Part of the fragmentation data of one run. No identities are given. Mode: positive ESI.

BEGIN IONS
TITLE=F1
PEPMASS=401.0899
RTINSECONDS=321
69.0341 115
81.0330 207
85.0283 460
87.0071 253
97.0290 212
99.0450 141
105.0187 405
109.0282 190
121.0276 999
122.0291 124
127.0388 586
129.0158 110
135.0723 63
145.0499 312
153.0533 427
159.0291 221
213.0329 65
231.0451 126
END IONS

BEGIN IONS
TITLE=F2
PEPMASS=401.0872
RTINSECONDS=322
69.0317 141
81.0372 103
85.0281 668
87.0059 126
97.0294 233
99.0426 152
105.0171 322
109.0273 198
121.0288 999
127.0396 712
135.0596 48
145.0499 539
147.0293 63
153.0536 562
159.0281 267
189.0378 57
231.0445 91
231.0806 51
END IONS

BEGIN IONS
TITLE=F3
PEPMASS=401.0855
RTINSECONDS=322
69.0321 129
73.0276 97
81.0336 126
85.0277 571
86.0314 84
87.0055 206
97.0263 304
99.0444 100
105.0197 245
109.0320 125
121.0288 999
122.0311 92
127.0387 713
145.0484 260
153.0539 542
154.0592 145
159.0294 388
231.0487 134
END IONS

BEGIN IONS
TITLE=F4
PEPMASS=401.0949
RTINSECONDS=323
69.0312 170
73.0277 100
85.0280 545
87.0080 252
91.0515 46
97.0272 233
99.0425 104
105.0183 308
109.0295 242
121.0288 999
122.0315 99
125.0634 45
127.0394 442
145.0493 214
153.0544 375
159.0262 406
213.0383 52
231.0625 90
END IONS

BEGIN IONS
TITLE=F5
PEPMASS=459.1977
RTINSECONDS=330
93.0677 48
109.0353 42
111.0438 48
121.0966 72
127.0324 122
137.0600 69
145.0521 45
147.0419 61
149.0949 999
150.0986 150
167.1088 230
177.0607 52
293.1563 94
311.1476 111
311.2087 47
314.1861 49
END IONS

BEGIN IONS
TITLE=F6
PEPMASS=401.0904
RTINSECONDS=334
69.0332 113
85.0265 459
86.0298 65
87.0071 145
97.0286 204
99.0440 156
100.0583 67
105.0175 345
109.0281 158
121.0276 999
122.0318 98
127.0382 715
129.0151 59
145.0518 271
153.0547 568
154.0549 97
159.0278 235
231.0482 84
END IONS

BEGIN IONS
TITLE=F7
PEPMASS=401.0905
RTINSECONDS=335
69.0349 135
81.0363 94
85.0275 311
87.0077 193
97.0279 222
99.0438 106
100.0478 48
105.0179 243
109.0295 239
109.0635 57
121.0273 999
122.0323 64
127.0402 368
145.0470 335
147.0280 87
153.0542 484
159.0295 271
231.0461 59
END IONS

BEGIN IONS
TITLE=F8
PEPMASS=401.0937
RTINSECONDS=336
69.0336 81
71.0443 32
81.0348 105
85.0276 551
87.0081 150
97.0280 294
99.0425 196
105.0189 289
109.0292 240
121.0284 999
122.0306 62
127.0384 433
129.0178 49
145.0495 294
153.0545 353
154.0580 34
159.0275 210
231.0473 95
END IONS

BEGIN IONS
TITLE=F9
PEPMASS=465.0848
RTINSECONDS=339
85.0259 211
87.0403 53
127.0364 120
145.0501 55
288.0454 56
303.0486 999
304.0504 130
END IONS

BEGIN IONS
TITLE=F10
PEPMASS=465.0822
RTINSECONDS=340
69.0318 28
85.0279 190
97.0316 62
127.0356 34
137.0883 29
145.0449 54
267.1582 27
287.0487 37
303.0503 999
304.0547 162
305.0611 43
END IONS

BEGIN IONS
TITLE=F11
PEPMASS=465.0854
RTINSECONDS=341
69.0326 29
81.0317 35
85.0281 151
97.0304 59
127.0364 23
145.0497 43
254.9788 24
287.0649 27
301.0223 30
303.0481 999
304.0553 124
304.1227 35
305.0476 36
305.1009 30
END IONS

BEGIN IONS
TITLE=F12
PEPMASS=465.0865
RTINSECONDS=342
69.0311 72
85.0275 168
97.0251 47
109.0316 28
121.0970 23
127.0353 47
145.0486 55
158.9338 26
287.0930 22
303.0496 999
304.0508 195
304.1029 37
305.0496 38
END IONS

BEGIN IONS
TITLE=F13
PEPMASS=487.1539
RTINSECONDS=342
91.0546 30
117.0346 28
145.0281 106
176.8205 33
177.0535 999
178.0574 134
191.0648 29
195.0690 46
233.0850 27
321.0938 55
322.0995 32
339.1080 72
340.1101 30
END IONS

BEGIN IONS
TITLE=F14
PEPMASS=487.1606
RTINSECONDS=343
81.0356 32
167.0216 26
177.0533 999
177.1158 33
178.0563 140
237.1415 26
321.1026 55
339.1027 143
339.1611 60
END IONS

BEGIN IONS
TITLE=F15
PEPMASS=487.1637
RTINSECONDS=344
131.0803 33
145.0272 44
177.0530 999
178.0575 122
179.0896 38
321.0951 78
339.1069 114
339.1890 31
482.5881 31
END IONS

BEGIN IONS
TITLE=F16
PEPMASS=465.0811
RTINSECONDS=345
85.0281 114
97.0229 25
99.0397 36
127.0435 49
145.0487 86
173.1548 26
287.0571 32
302.0276 30
303.0505 999
303.1446 50
304.0541 148
339.1311 26
END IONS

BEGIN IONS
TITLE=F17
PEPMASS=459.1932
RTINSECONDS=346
71.0483 39
85.0283 74
93.0698 30
97.0292 42
109.0267 37
121.0971 47
127.0357 75
137.0624 52
145.0515 53
149.0961 999
150.1023 100
167.1087 249
168.1080 41
230.0659 33
293.1343 191
311.1467 259
312.1428 59
312.1877 37
END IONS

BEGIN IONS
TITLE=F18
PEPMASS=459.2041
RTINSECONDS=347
85.0270 56
93.0712 46
105.0173 28
107.0706 30
109.0297 39
121.1007 59
127.0410 41
137.0587 39
145.0525 78
149.0959 999
150.1002 98
159.0243 43
167.1060 179
251.1294 30
293.1379 96
294.1365 51
311.1483 231
312.1504 37
END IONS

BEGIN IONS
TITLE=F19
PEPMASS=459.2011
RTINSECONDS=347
85.0302 37
93.0715 54
109.0268 30
111.0428 49
121.1040 58
127.0369 79
131.0718 33
137.0603 47
145.0505 42
149.0952 999
150.0962 135
159.0269 36
167.1062 213
231.0459 38
293.1382 133
294.1387 39
311.1464 242
312.1814 46
END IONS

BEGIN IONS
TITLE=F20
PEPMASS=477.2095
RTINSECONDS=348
81.0703 66
91.0487 36
113.0686 37
121.0999 86
127.0445 46
145.0446 49
149.0958 999
150.0980 186
163.0406 43
167.1059 448
168.1149 86
293.1414 175
294.1420 47
311.1479 437
312.1479 103
325.1158 37
329.1630 239
330.1543 59
END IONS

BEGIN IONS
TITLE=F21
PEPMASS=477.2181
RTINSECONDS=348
81.0694 249
93.0720 54
113.0571 65
121.0990 128
131.0708 57
145.0548 40
149.0948 999
150.1001 122
163.0386 63
167.1058 569
168.1146 56
293.1414 129
311.1473 358
312.1406 103
312.1919 40
313.1456 40
329.1569 227
330.1642 51
END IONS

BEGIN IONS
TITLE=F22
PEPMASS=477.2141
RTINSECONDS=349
81.0725 62
113.0621 28
121.1015 58
131.0729 25
140.1160 23
149.0958 999
150.1024 66
163.0703 35
167.1059 396
168.1116 30
293.1379 93
294.1448 24
311.1470 377
312.1530 100
313.1628 23
329.1614 131
329.2147 45
330.1765 46
END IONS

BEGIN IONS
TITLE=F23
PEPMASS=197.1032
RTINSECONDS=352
77.0370 101
79.0534 230
81.0663 109
91.0546 535
93.0688 309
105.0686 494
106.0751 154
107.0872 802
109.0676 79
119.0581 135
121.0618 143
123.0431 151
133.1008 999
134.0997 95
135.1166 224
146.0703 72
161.0944 251
179.1073 246
END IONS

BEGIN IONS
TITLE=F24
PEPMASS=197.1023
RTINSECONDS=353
67.0541 175
79.0529 147
81.0688 223
91.0545 412
93.0719 164
94.0771 102
95.0487 185
105.0690 626
107.0858 686
109.1069 148
119.0530 115
119.0831 175
123.1187 115
133.1017 999
134.1098 127
135.1181 252
161.1036 116
179.1051 242
END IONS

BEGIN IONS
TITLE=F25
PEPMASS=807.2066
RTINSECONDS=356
81.0721 88
121.1006 79
139.1110 65
149.0955 680
167.1089 587
168.1147 57
293.1408 171
303.0475 217
311.1479 437
312.1497 82
329.1581 278
330.1533 88
479.0815 999
480.0822 165
614.2190 56
789.2263 74
789.3173 75
790.2263 58
END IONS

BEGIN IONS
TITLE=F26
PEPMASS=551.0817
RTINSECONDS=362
85.0269 210
109.0285 114
120.0684 54
127.0373 220
145.0502 88
147.0294 58
159.0301 67
177.0496 84
231.0615 84
241.0900 57
273.0245 70
301.0509 53
303.0478 999
303.1544 57
304.0543 262
304.1596 52
377.7333 68
END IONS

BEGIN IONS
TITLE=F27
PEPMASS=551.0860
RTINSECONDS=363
85.0313 36
97.0262 56
105.0203 58
106.0381 40
109.0257 46
127.0414 211
130.0244 35
145.0436 40
147.0359 51
159.0295 163
177.0544 145
178.0620 53
191.0721 85
213.0356 40
231.0494 49
303.0492 999
304.0559 165
339.1045 50
END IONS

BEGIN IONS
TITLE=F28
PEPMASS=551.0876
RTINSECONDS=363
81.0380 45
85.0285 49
88.0191 32
97.0283 83
101.0551 32
105.0158 68
109.0275 68
127.0386 215
145.0524 82
159.0259 107
177.0555 213
191.0692 68
231.0554 40
274.0104 38
303.0483 999
304.0516 211
305.0511 32
END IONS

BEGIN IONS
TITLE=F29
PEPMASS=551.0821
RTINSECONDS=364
81.0362 42
85.0274 96
97.0252 32
99.0421 74
105.0184 72
109.0263 79
127.0393 142
145.0529 102
147.0218 49
159.0281 111
177.0542 207
178.0572 43
231.0518 45
302.0292 30
303.0504 999
304.0536 259
321.1003 33
END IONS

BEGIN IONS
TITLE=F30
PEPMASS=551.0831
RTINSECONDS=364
69.0345 28
73.0306 39
85.0279 70
99.0516 36
105.0181 30
109.0265 57
127.0399 155
145.0480 60
159.0290 93
177.0513 120
231.0540 66
249.0453 50
301.0307 94
303.0496 999
303.1903 26
304.0522 93
304.1098 43
339.0967 31
END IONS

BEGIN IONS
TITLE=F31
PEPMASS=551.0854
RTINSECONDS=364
69.0347 41
81.0332 36
85.0292 52
87.0053 41
105.0163 67
109.0294 56
127.0378 242
145.0527 35
147.0306 41
159.0305 103
177.0565 227
191.0720 41
231.0485 54
303.0481 999
304.0575 124
305.0447 34
321.0994 41
339.0911 34
END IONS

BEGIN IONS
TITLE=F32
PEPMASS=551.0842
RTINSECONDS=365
69.0317 57
81.0317 31
85.0282 78
105.0169 87
109.0305 73
127.0385 230
129.0137 36
145.0504 80
159.0270 68
177.0530 220
179.0357 32
231.0501 61
239.2403 34
301.0283 49
303.0491 999
304.0515 214
305.0608 37
339.0938 41
END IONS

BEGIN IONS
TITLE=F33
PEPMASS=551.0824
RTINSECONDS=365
81.0339 38
85.0280 128
97.0263 43
99.0428 63
105.0196 39
109.0309 62
127.0396 236
145.0521 85
147.0473 32
159.0277 105
177.0550 338
191.0764 46
192.0676 31
231.0525 60
301.0360 46
303.0507 999
304.0519 209
426.7022 32
END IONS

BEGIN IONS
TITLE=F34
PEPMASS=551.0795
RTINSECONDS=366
69.0353 29
85.0275 119
87.0099 43
97.0280 59
109.0276 64
127.0388 253
145.0504 84
159.0319 77
177.0540 200
178.0606 32
195.0684 41
231.0429 55
301.0312 42
302.0466 39
303.0497 999
304.0536 167
321.0838 42
339.1053 49
END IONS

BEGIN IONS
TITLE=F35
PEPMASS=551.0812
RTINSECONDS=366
69.0350 41
85.0292 111
87.0065 31
97.0297 42
99.0419 46
105.0199 57
109.0275 54
127.0389 155
145.0558 63
159.0352 80
177.0551 301
178.0569 27
191.0632 42
231.0484 45
301.0338 38
303.0519 999
304.0527 151
305.0595 49
END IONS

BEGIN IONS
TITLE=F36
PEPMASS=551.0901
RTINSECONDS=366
69.0302 26
81.0325 32
85.0258 89
99.0459 46
105.0175 64
109.0273 124
127.0388 225
145.0509 78
147.0288 30
159.0283 90
177.0541 236
178.0822 31
192.1327 25
301.0316 45
303.0515 999
303.2113 23
304.0576 199
340.1157 26
END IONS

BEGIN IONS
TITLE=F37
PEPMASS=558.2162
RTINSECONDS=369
70.0647 999
122.1033 52
149.0962 182
167.1042 172
179.0663 65
217.1193 60
244.1626 74
311.1409 115
329.1578 50
END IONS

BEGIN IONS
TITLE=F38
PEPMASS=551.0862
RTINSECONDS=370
69.0329 37
85.0286 96
97.0292 29
105.0185 88
109.0293 107
110.0274 29
127.0380 188
128.0557 29
145.0503 118
146.0583 27
147.0584 27
159.0324 37
177.0554 309
178.0574 79
232.0510 26
301.0370 48
303.0502 999
304.0521 195
END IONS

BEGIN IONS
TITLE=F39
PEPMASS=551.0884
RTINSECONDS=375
73.0268 34
85.0283 105
97.0287 40
99.0455 33
105.0178 48
109.0263 80
127.0408 189
128.0477 33
145.0486 90
159.0292 107
177.0542 329
178.0569 30
195.0654 30
231.0478 32
301.0316 41
303.0491 999
304.0520 205
339.1131 50
END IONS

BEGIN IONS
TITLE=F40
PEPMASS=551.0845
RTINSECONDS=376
69.0300 30
81.0313 46
85.0268 87
87.0058 33
97.0299 33
99.0460 26
105.0177 39
109.0285 81
127.0381 206
145.0502 68
159.0283 71
177.0543 247
231.0483 66
301.0326 27
303.0501 999
304.0538 196
339.1104 39
340.1216 26
END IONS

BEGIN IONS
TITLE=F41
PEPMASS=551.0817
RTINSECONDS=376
81.0327 35
85.0268 86
87.0068 23
97.0268 42
99.0417 24
105.0187 30
109.0283 88
127.0386 155
145.0506 97
147.0306 23
159.0288 102
177.0555 111
178.0618 28
231.0474 49
301.0380 28
303.0499 999
304.0514 127
305.0554 25
END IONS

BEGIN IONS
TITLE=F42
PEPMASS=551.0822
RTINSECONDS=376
69.0312 39
85.0309 65
87.0055 30
97.0309 43
99.0432 36
105.0214 31
109.0288 81
127.0397 128
145.0484 103
159.0291 100
177.0553 86
213.0403 23
231.0470 38
301.0404 29
303.0497 999
304.0519 157
305.0497 29
END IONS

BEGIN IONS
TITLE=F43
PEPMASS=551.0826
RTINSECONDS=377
73.0271 27
85.0290 98
97.0301 21
99.0476 22
105.0191 46
109.0295 64
127.0398 153
145.0493 72
159.0283 61
177.0533 37
231.0486 54
301.0384 36
303.0500 999
304.0526 199
305.0461 36
END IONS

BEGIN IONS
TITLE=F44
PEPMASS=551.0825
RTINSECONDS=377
73.0271 24
81.0323 31
85.0275 114
97.0251 36
99.0427 37
105.0177 59
109.0282 71
127.0396 154
145.0507 79
147.0287 25
159.0293 87
177.0507 51
231.0493 57
301.0381 29
303.0492 999
304.0504 169
305.0515 30
END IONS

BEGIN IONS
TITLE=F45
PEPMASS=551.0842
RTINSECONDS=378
69.0341 29
81.0343 33
85.0293 88
87.0053 42
97.0285 23
99.0439 25
105.0196 62
109.0279 109
127.0378 226
145.0481 86
159.0272 124
177.0575 22
231.0515 47
301.0287 26
303.0495 999
304.0502 132
END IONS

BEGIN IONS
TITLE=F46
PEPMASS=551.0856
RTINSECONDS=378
69.0358 21
85.0279 99
97.0280 27
99.0440 25
105.0197 32
109.0300 72
127.0381 145
128.0399 25
145.0483 110
147.0322 23
159.0280 63
177.0540 21
231.0477 49
301.0295 30
303.0496 999
304.0526 158
END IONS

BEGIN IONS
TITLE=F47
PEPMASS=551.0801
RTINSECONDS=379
81.0342 40
85.0283 105
87.0076 38
97.0292 43
99.0434 32
105.0150 33
109.0281 109
127.0382 190
145.0515 42
147.0290 29
159.0271 58
177.0556 21
231.0513 41
301.0371 38
303.0497 999
304.0520 147
305.0594 42
END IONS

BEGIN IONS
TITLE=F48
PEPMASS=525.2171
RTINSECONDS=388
85.0344 57
93.0682 56
97.0777 64
111.0424 48
121.0990 119
145.0523 62
149.0976 999
150.0993 88
167.1066 341
168.1014 81
179.0668 153
197.0846 63
259.2570 50
293.1420 151
311.1540 410
312.1595 76
332.1551 57
490.2847 53
END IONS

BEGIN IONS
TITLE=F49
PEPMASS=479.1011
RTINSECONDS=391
61.0276 20
85.0282 138
91.0354 25
97.0265 45
127.0374 37
145.0550 36
317.0641 999
318.0657 176
319.0716 33
END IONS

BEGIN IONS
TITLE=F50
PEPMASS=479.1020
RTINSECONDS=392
69.0320 22
85.0279 101
97.0270 37
145.0477 59
317.0652 999
318.0692 186
319.0683 30
END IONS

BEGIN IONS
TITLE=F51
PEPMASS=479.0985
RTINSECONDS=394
85.0283 114
97.0291 24
127.0390 37
145.0479 33
317.0649 999
318.0647 224
319.0719 33
END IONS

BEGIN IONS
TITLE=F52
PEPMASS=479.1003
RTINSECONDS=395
85.0279 136
97.0268 24
127.0384 57
145.0495 41
317.0650 999
318.0704 168
319.0701 27
END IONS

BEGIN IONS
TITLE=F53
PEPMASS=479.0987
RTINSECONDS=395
85.0282 111
97.0300 28
127.0430 29
145.0501 32
317.0659 999
318.0689 178
319.0671 26
END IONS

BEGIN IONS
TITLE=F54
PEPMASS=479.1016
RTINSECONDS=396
85.0274 105
97.0290 25
127.0377 33
145.0518 45
317.0650 999
318.0686 173
319.0733 29
END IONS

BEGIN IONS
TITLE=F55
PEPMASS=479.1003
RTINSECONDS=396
85.0280 114
97.0285 44
127.0384 33
145.0489 25
317.0657 999
318.0681 160
319.0703 21
END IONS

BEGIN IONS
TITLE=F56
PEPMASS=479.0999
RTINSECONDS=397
85.0277 126
97.0299 39
127.0375 58
145.0477 35
317.0650 999
318.0684 174
319.0728 24
END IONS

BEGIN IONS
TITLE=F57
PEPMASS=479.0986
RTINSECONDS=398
69.0322 25
85.0279 101
97.0274 25
127.0393 41
145.0486 34
317.0658 999
318.0678 154
319.0686 22
END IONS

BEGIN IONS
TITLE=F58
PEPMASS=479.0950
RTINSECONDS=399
85.0272 103
97.0290 23
127.0389 46
145.0502 41
317.0659 999
318.0678 173
319.0753 23
END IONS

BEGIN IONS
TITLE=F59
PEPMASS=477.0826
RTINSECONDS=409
301.0682 999
302.0721 130
303.0885 60
317.0637 131
477.0889 49
END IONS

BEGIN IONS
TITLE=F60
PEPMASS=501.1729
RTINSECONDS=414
99.0366 32
132.0767 28
137.0591 31
191.0705 999
192.0741 182
209.0786 32
265.1166 40
335.1077 103
353.1275 81
354.1273 31
END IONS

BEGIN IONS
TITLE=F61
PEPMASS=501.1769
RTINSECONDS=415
191.0695 999
192.0730 172
209.0818 22
335.1107 54
335.1924 24
336.1217 28
353.1166 119
354.1737 23
END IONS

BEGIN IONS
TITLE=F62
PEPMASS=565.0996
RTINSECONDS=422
73.0379 40
81.0331 60
85.0291 71
87.0063 85
105.0173 54
109.0276 58
127.0387 255
145.0468 89
146.0955 43
159.0329 67
177.0370 27
231.0502 51
306.1266 32
317.0656 999
318.0682 121
END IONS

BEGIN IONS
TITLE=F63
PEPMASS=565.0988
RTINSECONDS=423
69.0359 33
81.0309 39
85.0262 96
97.0265 54
105.0172 74
109.0267 64
117.0162 25
127.0378 177
137.1045 26
145.0453 108
159.0269 113
181.1031 23
231.0492 59
317.0667 999
318.0665 169
319.0780 33
END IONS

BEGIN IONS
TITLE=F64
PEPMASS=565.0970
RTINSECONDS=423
69.0339 21
73.0289 28
81.0321 33
85.0281 78
93.0757 22
97.0289 61
99.0444 34
109.0286 51
127.0401 168
128.0392 32
145.0491 88
159.0298 68
231.0465 45
317.0649 999
318.0709 161
359.0645 20
END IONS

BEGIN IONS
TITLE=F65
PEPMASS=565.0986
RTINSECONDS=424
85.0295 68
97.0257 26
99.0404 34
105.0197 40
109.0298 75
127.0385 162
145.0521 60
159.0262 116
231.0493 54
317.0645 999
318.0689 200
319.0712 35
END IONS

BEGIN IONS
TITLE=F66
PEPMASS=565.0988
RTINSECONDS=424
69.0331 22
85.0271 90
97.0274 23
99.0416 24
105.0208 39
109.0301 58
127.0379 149
145.0488 67
147.0261 26
159.0275 74
231.0517 23
317.0657 999
318.0676 162
319.0743 37
END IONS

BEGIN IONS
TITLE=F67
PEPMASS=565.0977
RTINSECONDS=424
81.0309 24
85.0280 82
97.0272 37
99.0458 26
105.0178 45
109.0283 83
127.0393 170
145.0487 71
147.0269 29
159.0273 92
231.0510 46
317.0646 999
318.0680 186
319.0614 34
END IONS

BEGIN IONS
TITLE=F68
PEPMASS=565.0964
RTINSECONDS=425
69.0336 28
85.0269 85
97.0291 39
99.0443 46
105.0177 77
109.0289 74
127.0379 137
128.0424 24
145.0476 48
159.0269 35
231.0536 24
317.0653 999
318.0684 161
319.0706 39
END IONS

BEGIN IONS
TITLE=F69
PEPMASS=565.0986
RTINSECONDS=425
81.0347 23
85.0282 63
99.0426 25
105.0187 34
109.0294 43
127.0388 161
145.0489 72
147.0293 24
159.0261 79
231.0482 55
317.0662 999
318.0667 157
319.0695 29
END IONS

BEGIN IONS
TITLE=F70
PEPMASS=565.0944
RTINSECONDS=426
69.0362 21
81.0339 26
85.0280 75
97.0291 27
99.0431 22
105.0178 50
109.0278 74
127.0393 145
145.0482 103
159.0289 49
231.0523 52
317.0654 999
318.0702 137
END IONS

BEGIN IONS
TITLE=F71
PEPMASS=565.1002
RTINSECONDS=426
85.0283 111
87.0077 24
97.0292 32
99.0444 22
105.0173 34
109.0279 95
127.0393 195
145.0497 102
159.0310 74
231.0468 45
317.0652 999
318.0677 210
319.0669 37
END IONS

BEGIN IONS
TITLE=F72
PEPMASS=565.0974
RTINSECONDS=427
69.0335 20
81.0331 29
85.0277 78
99.0438 21
105.0161 51
109.0293 55
127.0393 187
145.0494 60
159.0267 88
231.0491 39
317.0640 999
318.0686 156
END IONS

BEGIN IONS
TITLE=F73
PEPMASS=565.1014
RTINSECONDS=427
85.0285 90
97.0295 21
99.0441 22
105.0191 35
109.0290 87
127.0380 206
145.0507 50
147.0269 23
159.0289 69
231.0523 32
317.0644 999
318.0692 164
319.0807 36
END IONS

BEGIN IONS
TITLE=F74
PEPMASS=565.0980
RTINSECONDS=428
81.0330 28
85.0280 99
87.0069 25
97.0290 26
99.0421 24
105.0177 41
109.0272 83
127.0382 209
145.0524 51
159.0274 73
231.0481 42
317.0643 999
318.0673 165
319.0719 20
END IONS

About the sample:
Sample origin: Eremophila delisseri
Acquired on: micrOTOF-Q II
Preparation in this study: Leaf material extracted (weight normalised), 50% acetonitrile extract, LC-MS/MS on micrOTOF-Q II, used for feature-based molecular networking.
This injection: phylogenetic clade: h3; material: leaf extract; setting: eremean
Dataset: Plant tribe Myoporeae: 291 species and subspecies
